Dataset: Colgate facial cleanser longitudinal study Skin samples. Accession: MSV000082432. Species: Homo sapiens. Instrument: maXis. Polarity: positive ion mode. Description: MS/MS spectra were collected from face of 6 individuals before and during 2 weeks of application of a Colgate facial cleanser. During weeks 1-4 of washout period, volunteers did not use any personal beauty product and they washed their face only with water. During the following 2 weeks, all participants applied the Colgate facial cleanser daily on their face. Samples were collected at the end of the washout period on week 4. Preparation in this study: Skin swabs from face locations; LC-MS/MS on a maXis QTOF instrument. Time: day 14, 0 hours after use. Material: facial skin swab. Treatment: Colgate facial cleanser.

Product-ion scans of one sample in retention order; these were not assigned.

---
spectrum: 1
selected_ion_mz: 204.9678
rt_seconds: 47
mz: [188.070,189.071,186.956,118.063,159.092]
relInt: [100,26,10,9,8]

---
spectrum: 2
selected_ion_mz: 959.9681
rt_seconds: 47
mz: [959.968,957.998,424.487,902.002,549.963,701.740,764.799,860.720,657.399,754.787,772.177,441.238,439.138]
relInt: [100,32,21,14,14,11,10,8,7,6,6,4,4]

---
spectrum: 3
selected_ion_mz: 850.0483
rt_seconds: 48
mz: [807.999,850.047,809.007,675.988,319.936,676.963,809.978,431.945,339.944,429.946,348.987,543.943,449.962,543.984,432.949,631.863,483.978,289.932]
relInt: [100,52,32,17,14,11,10,6,6,6,5,5,5,5,5,5,5,4]

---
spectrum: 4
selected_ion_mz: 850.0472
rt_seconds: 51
mz: [808.000,850.039,808.985,675.984,319.932,543.963,523.984,810.023,256.978,339.936,551.998,807.917,161.031,167.935,311.187,431.943,247.935,227.926]
relInt: [100,28,14,12,11,8,7,6,5,5,5,5,5,5,5,4,4,4]

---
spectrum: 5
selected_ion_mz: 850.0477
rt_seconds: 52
mz: [808.005,850.051,809.006,675.975,250.914,543.959,635.967,245.934,695.971,431.949,339.949,563.957,348.978,236.963,474.134]
relInt: [100,62,32,15,7,6,5,5,5,4,4,4,3,3,3]

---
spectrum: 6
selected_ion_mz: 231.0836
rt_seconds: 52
mz: [231.085,207.958]
relInt: [100,14]

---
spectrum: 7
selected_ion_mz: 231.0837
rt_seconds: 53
mz: [231.084,214.972,219.055,229.124,184.126,213.080,188.878]
relInt: [100,18,12,12,11,6,4]

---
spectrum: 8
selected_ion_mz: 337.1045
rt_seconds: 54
mz: [337.107,279.084,335.176,311.188,321.163,263.134,313.206,335.219,276.985,224.148]
relInt: [100,10,9,9,8,6,6,5,4,2]

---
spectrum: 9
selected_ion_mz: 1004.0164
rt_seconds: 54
mz: [943.991,944.969,922.004,621.937,641.603,233.030,872.047,929.716,265.142,945.771,659.914,556.166,717.932,630.201,844.040,913.237,789.993,917.966]
relInt: [100,10,7,7,6,6,5,5,5,5,4,4,4,4,4,4,4,3]

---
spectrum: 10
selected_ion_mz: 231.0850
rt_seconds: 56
mz: [231.083,230.173,231.177,230.224]
relInt: [100,17,11,4]

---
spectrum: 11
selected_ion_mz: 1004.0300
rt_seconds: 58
mz: [943.986,945.002,945.994,474.120,473.824,944.798,247.933,157.088,685.340,342.922,901.993,789.989,922.017,631.263,945.065,707.908,600.090]
relInt: [100,23,13,12,11,9,7,7,7,6,6,6,5,5,4,4,3]

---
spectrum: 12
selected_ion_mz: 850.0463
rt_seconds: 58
mz: [808.002,850.044,809.011,675.979,359.942,246.920,543.969,635.956,523.951,451.955,431.942,319.939,245.933,332.979,299.922,337.110,563.958,655.987]
relInt: [100,25,12,12,10,8,7,6,6,6,5,5,5,4,4,4,4,4]

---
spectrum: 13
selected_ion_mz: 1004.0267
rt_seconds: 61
mz: [943.997,944.987,157.080,547.965,329.184,775.245,555.119,846.970,759.353,434.941,945.482,925.956,491.098,922.022,454.931,947.209]
relInt: [100,16,6,6,5,5,5,5,4,4,4,4,4,4,3,3]

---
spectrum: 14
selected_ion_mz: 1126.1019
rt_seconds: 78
mz: [205.098,188.071,922.008,923.013,206.102,438.208,566.964,949.237,1005.949,1100.973,207.100,1011.908]
relInt: [100,38,28,11,8,4,4,4,4,3,3,3]

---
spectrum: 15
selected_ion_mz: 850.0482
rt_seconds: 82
mz: [808.000,850.055,809.002,675.985,245.935,359.955,246.931,282.928,236.954,544.963,693.999,431.943,451.946,594.015]
relInt: [100,55,17,9,8,5,4,4,4,4,4,3,3,3]

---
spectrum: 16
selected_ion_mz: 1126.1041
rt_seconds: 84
mz: [205.097,188.071,922.010,206.100,189.074,923.023,207.107,203.051,451.968]
relInt: [100,41,35,9,4,4,3,3,3]

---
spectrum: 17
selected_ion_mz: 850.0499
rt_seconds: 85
mz: [808.004,675.975,809.024,655.979,563.953,543.991,502.994,299.930,319.189,297.939,543.963,359.937,183.956,368.976,232.919,490.062,175.995,348.956]
relInt: [100,24,16,11,6,5,5,5,5,4,4,4,4,4,4,4,4,4]

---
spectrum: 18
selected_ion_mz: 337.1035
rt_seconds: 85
mz: [337.107,139.054,311.175,335.094,227.086,219.204,291.077]
relInt: [100,22,13,12,10,7,4]

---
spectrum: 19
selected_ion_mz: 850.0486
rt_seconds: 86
mz: [808.002,850.051,809.008,676.006,563.976,543.958,810.011,245.938,319.935,248.918,583.991,695.981,451.948,790.991,392.001,183.000,741.985]
relInt: [100,40,18,12,9,7,6,5,5,4,4,4,4,3,3,3,3]

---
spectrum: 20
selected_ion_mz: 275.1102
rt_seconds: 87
mz: [275.112,174.089,165.126,273.159,192.957,258.146,123.119,217.102,158.055,226.141]
relInt: [100,19,17,16,15,14,12,9,3,3]

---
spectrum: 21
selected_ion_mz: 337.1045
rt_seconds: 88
mz: [231.047,293.182,311.192,335.270,331.222,278.223,335.227,277.015,335.185]
relInt: [100,84,78,74,72,71,59,58,55]

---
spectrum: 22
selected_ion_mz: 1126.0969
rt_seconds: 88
mz: [205.098,188.072,922.025,206.101,923.002,943.997,207.102,677.979,209.081,431.947,186.084,159.087,257.133,285.942,533.566]
relInt: [100,30,20,13,9,8,7,5,4,4,4,3,3,3,3]

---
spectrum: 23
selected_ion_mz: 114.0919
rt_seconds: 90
mz: [114.092,113.960]
relInt: [100,15]

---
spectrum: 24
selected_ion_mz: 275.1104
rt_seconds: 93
mz: [275.109,228.988,129.086,251.998]
relInt: [100,27,23,11]

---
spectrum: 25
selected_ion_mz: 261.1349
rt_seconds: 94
mz: [261.132,133.115,198.105,214.924,84.042,132.104]
relInt: [100,11,11,11,11,8]

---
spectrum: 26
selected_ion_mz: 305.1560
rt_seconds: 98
mz: [305.158,303.143,144.991,223.111,260.992,259.120,260.090,259.087,283.159,293.175,283.028,178.948]
relInt: [100,19,17,16,16,15,15,13,10,10,9,4]

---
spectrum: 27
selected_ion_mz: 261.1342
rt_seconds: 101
mz: [261.132,132.098,155.107,169.077]
relInt: [100,15,8,5]

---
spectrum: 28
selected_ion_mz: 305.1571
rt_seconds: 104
mz: [305.161,206.018,137.057,265.135,285.286]
relInt: [100,19,18,8,7]

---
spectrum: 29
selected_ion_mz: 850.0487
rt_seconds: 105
mz: [808.002,850.048,809.002,563.962,175.985,236.961,675.971,564.963,227.930,218.957,319.933,440.986,299.925,321.926]
relInt: [100,39,21,10,5,5,4,4,4,4,3,3,3,3]

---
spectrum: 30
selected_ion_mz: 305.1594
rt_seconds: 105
mz: [283.047,161.055,173.094,260.242,123.043,289.249,276.984,301.162]
relInt: [100,94,82,76,64,59,47,21]

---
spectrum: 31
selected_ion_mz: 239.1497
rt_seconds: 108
mz: [239.146,133.088,151.097,85.099,113.137,198.014,177.119,95.083,89.061]
relInt: [100,22,15,15,14,13,12,11,11]

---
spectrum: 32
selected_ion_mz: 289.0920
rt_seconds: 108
mz: [289.091,250.195,117.067,147.053,271.051,273.170,272.230,238.943]
relInt: [100,14,9,9,8,8,6,3]

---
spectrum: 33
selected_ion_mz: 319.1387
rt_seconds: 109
mz: [319.140,197.119,241.894,187.117,245.100]
relInt: [100,12,10,6,5]

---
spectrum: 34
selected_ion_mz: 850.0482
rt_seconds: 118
mz: [808.000,850.058,808.996,675.977,676.985,523.963,248.929,471.969,431.957,635.972,694.027,563.961,321.214,391.922,276.973,570.995,606.385,409.111]
relInt: [100,47,14,14,6,5,5,4,4,4,4,4,4,4,3,3,3,3]

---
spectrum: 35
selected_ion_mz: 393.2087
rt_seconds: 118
mz: [393.212,291.132,333.115,165.134,271.130,325.197,149.017]
relInt: [100,11,8,8,8,7,6]

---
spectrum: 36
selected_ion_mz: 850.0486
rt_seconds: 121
mz: [808.003,850.048,809.011,675.984,319.940,810.000,563.967,299.928,656.999,212.945,245.929,568.972,289.954,183.955,655.974,175.989,808.319,246.907]
relInt: [100,49,31,20,18,7,7,7,6,5,5,5,4,4,4,4,4,4]

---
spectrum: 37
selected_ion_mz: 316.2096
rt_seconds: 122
mz: [316.207,216.117,237.103,164.964,264.151,280.142,307.043,241.212,298.164,297.144,105.032,175.093,297.170,255.151,220.106,181.077,299.173,263.149]
relInt: [100,28,17,14,13,12,11,11,11,11,10,10,9,8,7,7,7,7]

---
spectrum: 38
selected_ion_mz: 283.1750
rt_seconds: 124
mz: [283.171,177.111,89.060,121.100,237.226,242.090,227.202,227.244,221.136,261.046,110.110,239.144,258.989,243.228,91.052,223.128,248.250,249.148]
relInt: [100,22,11,10,9,9,8,8,8,8,7,7,7,7,6,6,5,4]

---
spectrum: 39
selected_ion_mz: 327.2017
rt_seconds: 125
mz: [327.205,311.131,177.108,133.084,163.094,250.167,282.193,317.192,103.041,283.177,207.120,281.159,89.055,303.182,303.963,280.136]
relInt: [100,27,26,22,18,17,14,13,12,12,12,11,10,10,8,5]

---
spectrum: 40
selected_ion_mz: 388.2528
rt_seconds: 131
mz: [371.229,388.251,372.231,89.057,191.090,307.187,88.034,177.109,283.186,371.136,237.126,369.172,221.139,133.090,348.002,325.166,326.179,171.094]
relInt: [100,61,19,10,10,10,9,9,9,8,7,7,7,6,6,6,6,6]

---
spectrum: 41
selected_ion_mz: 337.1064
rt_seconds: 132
mz: [313.198,279.120,335.168,329.202,241.071,311.199,278.110,281.057,320.297]
relInt: [100,96,96,89,85,85,83,74,64]

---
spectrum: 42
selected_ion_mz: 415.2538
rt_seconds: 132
mz: [415.257,133.085,195.133,134.087,218.095,402.911,90.064,177.120,131.073,360.245,213.051,367.137,242.116]
relInt: [100,36,27,23,21,20,19,19,17,13,9,9,5]

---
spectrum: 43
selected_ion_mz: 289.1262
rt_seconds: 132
mz: [289.129,212.134,235.210,211.102,229.046,184.138,129.103,266.923]
relInt: [100,12,10,9,7,7,6,6]

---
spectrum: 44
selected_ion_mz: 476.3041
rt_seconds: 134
mz: [459.279,227.086,209.076,175.094,133.107,311.119,281.102,207.100,427.263,456.177,133.087,250.079,243.108,301.977,179.125,415.259,133.050,167.072]
relInt: [100,79,64,39,38,37,36,32,32,32,31,29,27,24,24,23,21,21]

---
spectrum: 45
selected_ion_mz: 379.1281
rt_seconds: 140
mz: [379.128,377.138,329.198,277.096,291.126,315.150,319.128,365.168,246.085,355.205,251.074,183.061,207.054,302.132,321.111,333.162,355.175,160.968]
relInt: [100,56,16,16,9,9,9,8,8,8,8,8,8,8,8,7,7,7]

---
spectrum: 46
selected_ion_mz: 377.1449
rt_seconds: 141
mz: [377.141,319.133,219.106,318.209,320.137,295.201,337.037,250.084,355.220,375.121,341.206,331.209,186.018]
relInt: [100,15,12,11,9,8,8,8,8,6,4,4,2]

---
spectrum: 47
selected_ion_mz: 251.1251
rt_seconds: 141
mz: [251.128,245.112,186.985,211.004,219.100,173.087]
relInt: [100,25,25,18,17,16]

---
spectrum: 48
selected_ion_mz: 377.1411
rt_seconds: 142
mz: [377.137,165.056,293.188,230.086,375.169,232.051,263.118,338.191,277.074,337.229,357.129,260.130,121.146,267.157]
relInt: [100,37,32,29,27,23,22,22,21,19,17,16,10,6]

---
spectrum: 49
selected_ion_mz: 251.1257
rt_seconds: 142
mz: [251.128,235.210,97.026,217.124]
relInt: [100,19,18,14]

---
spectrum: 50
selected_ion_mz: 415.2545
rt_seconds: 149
mz: [415.257,133.087,177.112,283.171,413.263,221.118,163.110,382.185,152.052,103.042,129.100,134.084,327.192,399.228,166.115,309.197,263.150,222.141]
relInt: [100,59,26,13,10,9,9,7,7,7,7,7,6,6,6,6,6,5]

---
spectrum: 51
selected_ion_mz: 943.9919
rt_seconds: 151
mz: [943.995,483.179,395.190,319.075,692.529,419.030,485.187,657.166,657.969,220.017,278.099,631.061,676.167,613.212,497.950,476.014,869.022,348.049]
relInt: [100,17,15,9,8,8,8,8,8,7,7,6,6,5,5,5,5,4]

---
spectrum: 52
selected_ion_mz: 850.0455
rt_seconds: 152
mz: [808.004,850.050,809.016,695.985,675.995,655.975,442.005,810.010,431.942,297.930,350.977,563.961,266.922,460.973,339.947,359.025,434.971,156.977]
relInt: [100,41,17,10,8,7,6,6,6,5,5,5,5,4,4,4,4,4]

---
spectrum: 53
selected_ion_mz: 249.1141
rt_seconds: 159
mz: [249.114,231.028,174.069,205.096,183.078,209.062,107.048,198.072,233.068,247.110,232.077,141.174,161.066]
relInt: [100,18,16,15,15,15,12,12,9,8,8,8,4]

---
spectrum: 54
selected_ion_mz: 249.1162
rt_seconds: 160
mz: [249.115,233.066,227.104,207.062,188.078,231.141,162.098,133.018,133.042,174.060,186.063,95.085,133.965]
relInt: [100,29,18,14,12,12,11,11,10,10,8,8,7]

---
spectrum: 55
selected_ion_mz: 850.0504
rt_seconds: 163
mz: [808.003,850.059,808.989,523.956,675.992,563.960,319.932,452.939,307.991,245.934,346.982,810.003,359.962,505.125,232.934,575.201,432.917,451.939]
relInt: [100,45,22,14,14,7,6,6,6,6,5,5,5,5,4,4,4,4]

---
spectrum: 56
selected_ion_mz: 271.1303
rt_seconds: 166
mz: [271.130,189.041,249.118,211.200,135.111,252.114,218.098,227.104,183.079,233.065,187.171,204.005,217.205,125.100,171.116,251.077,89.058,181.010]
relInt: [100,42,27,22,17,16,15,15,15,14,13,13,13,12,12,12,10,10]

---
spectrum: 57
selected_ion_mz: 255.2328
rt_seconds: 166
mz: [237.215,171.139,209.046,219.203,135.114,139.120,157.118,239.104,236.118,253.100,237.105,199.161,107.082,181.153,200.763,205.046,194.055,126.909]
relInt: [100,40,32,31,29,29,26,25,24,24,22,19,17,16,10,10,9,5]

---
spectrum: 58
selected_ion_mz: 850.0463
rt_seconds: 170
mz: [807.997,808.999,675.979,563.957,543.963,245.939,227.929,431.943,451.977,609.201,293.134,442.995,262.183,167.110,299.922,385.128,319.939,810.040]
relInt: [100,28,12,9,9,8,7,7,5,5,4,4,4,4,4,4,4,4]

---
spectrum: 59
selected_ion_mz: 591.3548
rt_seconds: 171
mz: [177.110,133.085,283.172,265.165,221.136,103.042,195.117,131.068,353.214,381.019,264.950,547.343,89.053,575.228,223.151,575.329,216.076,211.108]
relInt: [100,62,43,33,22,20,18,17,16,16,15,15,15,14,14,13,13,13]

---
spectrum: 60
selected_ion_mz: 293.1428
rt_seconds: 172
mz: [233.067,177.113,277.093,271.131,173.077,161.064,211.107,111.083,287.059,171.033,160.990,272.137,259.096,135.080,227.110,245.231,167.112,225.078]
relInt: [100,95,83,79,62,58,58,50,49,44,42,42,41,39,38,34,33,33]

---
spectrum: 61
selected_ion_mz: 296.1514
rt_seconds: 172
mz: [133.084,296.154,89.056,100.076,259.248,177.107,287.143,239.231,85.028,103.072,175.051,226.078,238.221,237.061,263.232,139.050,125.056,249.081]
relInt: [100,60,59,49,48,47,44,43,39,36,36,33,31,31,31,29,28,28]

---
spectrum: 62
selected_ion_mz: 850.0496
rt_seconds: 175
mz: [808.001,850.053,809.001,675.978,543.969,583.955,563.964,236.959,451.949,461.010,248.919,319.921,389.977,212.918,635.962,141.090,189.037,581.084]
relInt: [100,41,16,16,8,7,7,5,5,4,4,4,4,4,3,3,3,3]

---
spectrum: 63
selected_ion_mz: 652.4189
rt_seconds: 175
mz: [250.131,591.386,89.062,636.390,635.364,133.086,103.041,298.174,377.238,178.116,175.105,289.086,649.351,309.200,393.112,397.115,407.952,171.110]
relInt: [100,99,95,93,87,86,79,79,79,74,70,70,70,67,63,59,58,55]

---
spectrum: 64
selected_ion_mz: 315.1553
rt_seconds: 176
mz: [149.064,240.110,90.056,293.144,251.075,271.136,213.008,241.085,131.077,176.987,277.092,152.057,103.044,233.070,190.046,207.063,229.112,145.016]
relInt: [100,81,64,63,61,59,59,59,50,50,50,49,47,47,46,46,46,45]

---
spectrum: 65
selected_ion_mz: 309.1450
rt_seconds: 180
mz: [309.145,189.170,307.153,131.070,263.123,211.072,265.146,152.097,167.069,181.050,200.089,227.103,107.085,251.134,213.116,270.246,285.843,139.048]
relInt: [100,14,14,13,13,10,10,10,10,10,9,9,8,8,8,7,7,7]

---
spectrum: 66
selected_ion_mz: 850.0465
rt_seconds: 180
mz: [808.009,850.050,808.999,563.971,471.973,675.979,245.936,543.953,577.227,480.031,451.955,635.977,811.010,282.964,267.157,655.990,153.994,243.943]
relInt: [100,44,15,12,11,10,9,8,7,5,5,5,5,4,4,4,4,4]

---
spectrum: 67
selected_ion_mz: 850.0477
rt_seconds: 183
mz: [808.004,850.046,808.996,675.987,245.939,299.927,339.956,563.957,523.951,236.960,359.942,431.945,245.159,370.980,635.956,474.938,248.910,297.940]
relInt: [100,33,17,12,9,9,7,7,6,6,6,6,6,5,5,4,4,4]

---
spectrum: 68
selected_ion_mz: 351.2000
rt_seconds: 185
mz: [89.060,133.087,177.111,221.139,349.161,152.069,173.125,155.093,331.142,275.059,90.064,263.153,201.105,189.110,209.097,262.133,245.158,173.096]
relInt: [100,73,72,32,26,26,25,24,24,23,21,21,19,18,18,17,17,16]

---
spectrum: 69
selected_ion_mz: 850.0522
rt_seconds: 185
mz: [807.998,850.057,809.012,563.965,675.978,583.971,236.957,254.965,451.952,227.929,327.109,810.001,678.963,369.996,255.979,245.938,369.129,350.988]
relInt: [100,19,18,12,8,5,5,5,4,4,4,4,4,4,4,3,3,3]

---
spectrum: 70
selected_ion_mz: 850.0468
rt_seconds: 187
mz: [808.002,850.059,809.015,675.978,543.951,246.923,304.924,245.946,696.006,564.963,227.925,697.002,451.957,445.190,179.108,299.928,563.958,394.680]
relInt: [100,38,24,14,10,7,7,7,6,5,5,5,5,4,4,4,4,4]

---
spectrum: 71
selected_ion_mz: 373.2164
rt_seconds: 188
mz: [133.086,177.117,89.060,211.175,166.094,178.118,283.180,221.140,233.076,103.076,331.223,232.132,181.050,195.121,210.110,371.225,249.079,119.069]
relInt: [100,68,53,25,18,18,16,15,14,13,10,10,10,10,10,10,9,9]

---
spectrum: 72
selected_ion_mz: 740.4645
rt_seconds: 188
mz: [740.470,133.087,738.422,723.440,279.148,511.267,185.130,374.241,307.193,461.263,720.764,180.107,293.182,487.119,299.161,406.935,281.049,401.147]
relInt: [100,29,13,11,9,8,8,7,7,7,6,6,6,6,6,6,6,6]

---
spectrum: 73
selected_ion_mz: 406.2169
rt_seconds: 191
mz: [406.221,133.086,244.091,252.015,177.123,233.068,87.041,283.174,132.102,309.205,373.215,189.068,195.124,241.111,239.154,258.135,395.231,383.070]
relInt: [100,33,19,18,14,13,13,13,13,12,12,11,11,11,11,11,11,11]

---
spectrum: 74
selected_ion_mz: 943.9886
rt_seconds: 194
mz: [943.986,550.173,193.118,177.092,267.147,126.054,293.159,419.119,883.493,483.288,766.068,366.083,419.231,670.270,280.964,283.157,429.039,571.304]
relInt: [100,19,16,15,15,15,15,14,14,13,13,12,12,12,12,12,11,11]
